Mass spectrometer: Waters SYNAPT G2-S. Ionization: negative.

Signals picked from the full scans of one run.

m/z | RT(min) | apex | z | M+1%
186.940 | 2.30 | 3.0e2 | - | -
816.768 | 2.30 | 2.9e2 | - | -
386.940 | 2.30 | 2.7e2 | - | -
836.749 | 2.30 | 2.5e2 | - | -
890.775 | 2.30 | 2.5e2 | - | -
392.885 | 2.32 | 7.3e2 | - | -
300.905 | 2.32 | 3.6e2 | - | -
515.895 | 2.32 | 3.0e2 | - | -
404.843 | 2.32 | 2.7e2 | - | -
684.811 | 2.33 | 4.8e2 | - | -
796.833 | 2.33 | 3.5e2 | - | -
390.901 | 2.33 | 3.1e2 | - | -
706.813 | 2.33 | 2.8e2 | - | -
160.892 | 2.35 | 4.1e2 | - | -
604.867 | 2.35 | 3.7e2 | - | -
556.878 | 2.35 | 3.5e2 | - | -
682.803 | 2.35 | 3.3e2 | - | -
280.968 | 2.35 | 2.9e2 | - | -
324.898 | 2.37 | 4.6e2 | - | -
458.874 | 2.37 | 3.5e2 | - | -
696.808 | 2.37 | 2.7e2 | - | -
634.798 | 2.37 | 2.6e2 | - | -
151.924 | 2.37 | 2.5e2 | - | -
382.895 | 2.39 | 1.2e3 | - | -
390.893 | 2.39 | 6.4e2 | - | -
176.929 | 2.39 | 5.0e2 | - | -
410.861 | 2.39 | 3.8e2 | - | -
812.801 | 2.39 | 2.6e2 | - | -
656.883 | 2.41 | 1.2e3 | - | -
654.844 | 2.41 | 1.1e3 | - | -
728.847 | 2.41 | 6.0e2 | - | -
738.800 | 2.41 | 3.9e2 | - | -
507.809 | 2.41 | 3.4e2 | - | -
211.908 | 2.41 | 3.0e2 | - | -
566.811 | 2.41 | 2.7e2 | - | -
734.809 | 2.41 | 2.7e2 | - | -
702.788 | 2.43 | 4.5e2 | - | -
376.879 | 2.43 | 3.6e2 | - | -
86.977 | 2.43 | 3.0e2 | - | -
587.857 | 2.43 | 2.6e2 | - | -
